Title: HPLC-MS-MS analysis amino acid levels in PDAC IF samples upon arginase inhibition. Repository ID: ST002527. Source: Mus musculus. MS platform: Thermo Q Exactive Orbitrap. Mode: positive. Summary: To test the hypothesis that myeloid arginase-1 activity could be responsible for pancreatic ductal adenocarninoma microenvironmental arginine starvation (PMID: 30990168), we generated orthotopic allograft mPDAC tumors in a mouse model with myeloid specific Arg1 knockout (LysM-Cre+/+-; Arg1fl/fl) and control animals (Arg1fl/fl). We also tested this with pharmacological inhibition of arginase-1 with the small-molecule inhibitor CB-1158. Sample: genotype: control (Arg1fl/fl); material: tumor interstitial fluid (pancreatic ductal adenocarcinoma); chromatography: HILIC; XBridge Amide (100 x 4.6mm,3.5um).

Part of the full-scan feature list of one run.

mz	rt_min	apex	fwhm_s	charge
277.1066	3.66	1.3e5	14	-
135.0750	3.66	1.2e5	19	-
409.2347	3.66	1.2e5	10	-
419.3149	3.66	1.1e5	31	-
69.0319	3.66	7.6e4	8	-
413.2669	3.68	6.9e5	14	1
383.2191	3.68	5.3e5	15	1
367.2455	3.68	4.8e5	12	-
133.0646	3.68	4.7e5	17	-
257.0571	3.68	4.6e5	8	-
400.3780	3.68	4.0e5	17	1
339.2890	3.68	3.9e5	11	-
353.2680	3.68	3.0e5	14	-
426.3237	3.68	2.5e5	8	-
242.2113	3.68	2.0e5	11	-
298.0835	3.68	1.9e5	10	-
351.2528	3.68	1.7e5	11	-
308.2217	3.68	1.6e5	10	-
484.3832	3.68	1.4e5	10	-
331.1302	3.68	1.3e5	7	-
461.2870	3.68	1.2e5	6	-
344.3157	3.68	1.2e5	12	-
413.3235	3.68	1.1e5	11	-
272.0589	3.68	1.1e5	10	-
268.2271	3.68	1.1e5	11	-
105.0689	3.68	1.1e5	8	-
348.2742	3.68	1.0e5	12	-
308.2791	3.68	9.9e4	18	-
108.3088	3.68	7.6e4	10	-
267.1225	3.71	6.3e5	13	-
256.2269	3.71	5.3e5	13	1
443.2762	3.71	5.3e5	11	1
372.3467	3.71	4.1e5	17	1
408.3681	3.71	3.7e5	11	1
356.3519	3.71	3.1e5	14	1
295.0129	3.71	3.0e5	13	-
405.3203	3.71	2.7e5	11	-
446.2168	3.71	2.4e5	11	1
477.3580	3.71	2.0e5	7	-
105.0698	3.71	1.9e5	10	-
239.1276	3.71	1.8e5	10	-
434.3829	3.71	1.8e5	13	-
316.2842	3.71	1.7e5	11	-
320.0653	3.71	1.7e5	8	-
279.0389	3.71	1.5e5	10	-
411.2869	3.71	1.3e5	8	-
462.2117	3.71	1.2e5	8	-
146.1650	3.71	1.1e5	19	-
147.0650	3.71	1.1e5	14	-
442.3316	3.71	1.0e5	7	-
163.0752	3.71	9.3e4	21	-
192.1381	3.71	8.5e4	8	-
118.3146	3.71	7.4e4	7	-
381.1441	3.71	5.8e4	6	-
457.2828	3.71	5.8e4	10	-
343.1874	3.73	5.3e5	11	1
427.3022	3.73	4.8e5	10	-
371.2789	3.73	4.6e5	14	1
315.1102	3.73	4.2e5	12	1
67.0417	3.73	2.8e5	28	-
372.2927	3.73	2.5e5	8	-
429.1904	3.73	2.2e5	11	-
149.0960	3.73	1.8e5	12	-
229.1798	3.73	1.5e5	10	-
438.2974	3.73	1.4e5	7	-
484.3648	3.73	1.1e5	19	-
406.3160	3.73	1.1e5	10	-
159.0804	3.73	8.5e4	10	-
414.2843	3.73	8.4e4	8	-
464.3580	3.73	7.8e4	10	-
298.2739	3.73	6.4e4	11	-
123.0803	3.73	6.1e4	30	-
365.1699	3.73	5.4e4	7	-
112.8956	3.75	2.4e5	22	-
427.2460	3.75	1.6e5	7	-
410.2668	3.75	1.6e5	5	-
175.1480	3.75	1.4e5	10	-
485.1930	3.75	1.1e5	8	-
429.2969	3.75	1.0e5	11	-
300.2894	3.75	9.5e4	22	-
227.2117	3.75	9.3e4	7	-
250.1776	3.77	5.6e5	10	-
418.1857	3.77	5.1e5	8	1
288.2531	3.77	4.1e5	8	-
286.2487	3.77	3.4e5	10	-
344.2613	3.77	2.7e5	5	-
211.1691	3.77	2.7e5	11	-
447.2007	3.77	2.6e5	10	-
441.3288	3.77	2.4e5	10	2
193.1586	3.77	2.3e5	11	-
439.1146	3.77	2.3e5	7	-
376.1754	3.77	2.1e5	7	-
401.1590	3.77	2.0e5	8	-
489.2593	3.77	1.6e5	8	-
464.2272	3.77	1.3e5	8	-
411.2724	3.77	1.2e5	5	-
269.1285	3.77	1.2e5	4	-
240.1958	3.77	1.0e5	10	-
197.1535	3.77	8.2e4	8	-
274.1649	3.77	7.1e4	7	-
